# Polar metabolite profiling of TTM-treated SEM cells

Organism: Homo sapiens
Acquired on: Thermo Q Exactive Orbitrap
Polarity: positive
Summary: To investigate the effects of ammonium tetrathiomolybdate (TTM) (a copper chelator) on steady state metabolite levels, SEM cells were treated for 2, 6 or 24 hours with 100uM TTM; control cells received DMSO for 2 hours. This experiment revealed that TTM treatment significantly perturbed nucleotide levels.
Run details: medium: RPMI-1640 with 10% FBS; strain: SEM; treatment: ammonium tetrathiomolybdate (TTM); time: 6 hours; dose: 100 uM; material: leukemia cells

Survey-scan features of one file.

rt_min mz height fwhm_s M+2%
18.44 166.975 3.4e5 25 -
18.44 425.288 2.6e5 35 -
18.44 286.928 2.6e5 35 -
18.44 877.750 2.0e5 10 -
18.44 209.943 1.9e5 24 -
18.44 413.023 1.3e5 335 -
18.44 316.907 1.2e5 6 -
18.46 917.768 4.6e5 22 -
18.46 655.833 4.0e5 20 -
18.46 762.767 3.1e5 15 -
18.46 274.891 3.0e5 6 -
18.46 527.888 2.5e5 21 -
18.46 128.937 1.6e5 10 -
18.46 677.314 1.4e5 16 -
18.46 128.931 1.3e5 9 -
18.46 181.009 1.0e5 8 -
18.48 234.928 5.5e5 12 -
18.48 950.741 4.7e5 18 -
18.48 932.705 4.1e5 15 -
18.48 173.079 2.6e5 28 -
18.48 128.971 2.5e5 17 -
18.48 510.852 2.4e5 22 -
18.48 700.769 2.4e5 10 -
18.48 976.668 1.9e5 24 -
18.48 697.323 1.7e5 18 -
18.48 75.055 1.7e5 16 -
18.48 357.909 1.7e5 15 -
18.48 885.798 1.6e5 18 -
18.48 448.865 1.3e5 10 -
18.50 811.805 8.5e5 18 -
18.50 875.777 7.6e5 15 -
18.50 656.803 7.2e5 15 -
18.50 802.786 6.8e5 11 -
18.50 954.686 6.0e5 20 -
18.50 319.904 5.6e5 20 -
18.50 645.812 5.4e5 16 -
18.50 316.921 4.7e5 20 -
18.50 709.785 4.5e5 18 -
18.50 435.856 4.3e5 13 -
18.50 678.785 3.8e5 9 -
18.50 910.723 3.8e5 20 -
18.50 528.856 3.2e5 13 -
18.50 835.759 3.2e5 17 -
18.50 261.131 3.0e5 39 -
18.50 315.937 2.7e5 21 -
18.50 870.704 2.5e5 21 -
18.50 299.183 2.4e5 30 -
18.50 801.815 2.3e5 14 -
18.50 937.778 2.3e5 24 -
18.50 497.857 2.2e5 9 -
18.50 128.935 2.1e5 28 -
18.50 854.297 2.0e5 10 -
18.50 72.758 1.9e5 17 -
18.50 381.905 1.9e5 16 -
18.50 136.022 1.9e5 28 -
18.50 908.749 1.8e5 17 -
18.50 792.296 1.7e5 20 -
18.50 73.197 1.6e5 17 -
18.50 718.833 1.6e5 8 -
18.50 72.757 1.5e5 20 -
18.50 919.741 1.5e5 30 -
18.50 484.896 1.4e5 14 -
18.50 86.975 9.9e4 9 -
18.52 623.830 9.2e5 14 -
18.52 448.851 7.8e5 18 -
18.52 610.866 7.4e5 22 -
18.52 687.803 6.4e5 18 -
18.52 593.834 4.5e5 17 -
18.52 104.008 4.3e5 17 -
18.52 907.780 3.3e5 20 -
18.52 404.887 3.2e5 17 -
18.52 320.905 3.1e5 23 -
18.52 865.288 2.5e5 10 -
18.52 194.115 2.3e5 28 -
18.52 462.879 2.3e5 21 -
18.52 814.277 2.2e5 18 -
18.52 259.152 2.2e5 39 -
18.52 781.305 2.2e5 20 -
18.52 739.315 2.2e5 16 -
18.52 708.314 1.9e5 23 -
18.52 70.754 1.9e5 17 -
18.52 514.835 1.9e5 14 -
18.52 862.813 1.9e5 21 -
18.52 70.753 1.8e5 15 -
18.52 638.799 1.7e5 11 -
18.52 442.902 1.6e5 10 -
18.53 519.840 9.9e5 7 -
18.53 696.822 9.6e5 16 -
18.53 780.804 9.6e5 17 -
18.53 707.812 9.6e5 15 -
18.53 643.839 8.6e5 14 -
18.53 634.821 8.6e5 13 -
18.53 581.839 8.3e5 14 -
18.53 791.795 7.7e5 17 -
18.53 866.763 7.2e5 14 -
18.53 302.905 7.2e5 17 -
18.53 499.829 7.0e5 16 -
18.53 771.786 6.1e5 17 -
18.53 561.830 6.0e5 18 -
18.53 853.795 6.0e5 14 -
18.53 605.793 5.4e5 15 -
18.53 855.768 5.3e5 10 -
18.53 990.761 5.1e5 15 -
18.53 848.722 4.9e5 20 -
18.53 526.833 4.8e5 15 -
18.53 105.043 4.4e5 18 -
18.53 509.851 4.0e5 20 -
18.53 751.776 4.0e5 16 -
18.53 356.914 3.6e5 17 -
18.53 824.767 3.6e5 7 -
18.53 331.210 3.4e5 43 -
18.53 678.771 3.3e5 10 -
18.53 162.009 3.0e5 49 -
18.53 803.288 2.9e5 9 -
18.53 157.084 2.8e5 17 -
18.53 823.297 2.8e5 18 -
18.53 939.750 2.7e5 17 -
18.53 209.973 2.5e5 23 -
18.53 689.775 2.4e5 18 -
18.53 888.742 2.3e5 26 -
18.53 250.949 2.3e5 25 -
18.53 921.715 2.2e5 7 -
18.53 236.934 2.1e5 24 -
18.53 296.052 2.1e5 23 -
18.53 656.833 2.1e5 22 -
18.53 876.278 2.0e5 17 -
18.53 378.880 1.8e5 28 -
18.53 77.643 1.8e5 16 -
18.53 970.749 1.8e5 16 -
18.53 142.967 1.7e5 28 -
18.53 75.201 1.7e5 17 -
18.53 73.196 1.7e5 15 -
18.53 75.200 1.7e5 16 -
18.53 77.642 1.4e5 17 -
18.55 398.886 9.3e5 17 -
18.55 749.803 9.2e5 14 -
18.55 769.813 8.9e5 16 -
18.55 864.787 8.2e5 16 -
18.55 729.795 7.2e5 13 -
18.55 813.777 6.1e5 16 -
18.55 886.768 6.0e5 14 -
18.55 612.839 5.8e5 18 -
18.55 667.794 5.1e5 14 -
18.55 778.831 4.7e5 18 -
18.55 583.811 4.3e5 10 -
18.55 82.027 3.7e5 26 -
18.55 815.749 3.3e5 11 -
18.55 625.803 3.2e5 20 -
18.55 408.870 3.2e5 21 -
18.55 897.759 3.1e5 17 -
18.55 213.147 2.7e5 18 -
18.55 959.759 2.4e5 18 -
18.55 208.934 2.0e5 21 -
18.55 773.757 1.9e5 23 -
18.55 613.341 1.9e5 14 -
18.55 593.332 1.7e5 15 -
18.55 91.727 1.4e5 21 -
18.55 80.085 1.1e5 6 -
18.55 85.220 9.9e4 11 -
18.57 694.849 9.2e5 22 -
18.57 234.930 8.7e5 18 -
18.57 718.804 8.4e5 14 -
18.57 274.898 7.9e5 20 -
18.57 968.779 7.0e5 20 -
18.57 758.821 4.6e5 13 -
18.57 297.922 3.2e5 17 -
18.57 711.758 2.8e5 20 -
18.57 84.964 2.4e5 25 -
18.57 252.026 2.1e5 22 -
18.57 317.194 1.7e5 30 -
18.57 319.896 1.4e5 22 -
18.57 292.921 1.2e5 18 -
18.59 727.822 1.0e6 14 -
18.59 382.879 9.6e5 21 -
18.59 541.821 9.2e5 20 -
18.59 665.821 9.0e5 20 -
18.59 274.926 8.9e5 22 -
18.59 685.830 7.5e5 16 -
18.59 403.887 7.3e5 20 -
18.59 212.033 7.2e5 26 -
18.59 603.821 6.9e5 11 -
18.59 833.787 6.0e5 18 -
18.59 550.839 6.0e5 14 -
18.59 466.843 4.8e5 21 -
18.59 358.919 4.7e5 22 -
18.59 601.849 4.5e5 14 -
18.59 539.848 4.4e5 17 -
18.59 637.797 3.6e5 16 -
18.59 477.848 3.2e5 10 -
18.59 422.886 3.1e5 15 -
18.59 721.779 3.0e5 21 -
18.59 594.834 2.8e5 20 -
18.59 559.857 2.6e5 15 -
18.59 317.916 2.6e5 18 -
18.59 781.806 1.8e5 8 -
18.59 772.288 1.7e5 17 -
18.59 761.296 1.5e5 7 -
18.59 405.200 1.5e5 20 -
18.59 765.743 1.4e5 14 -
18.59 210.943 1.2e5 17 -
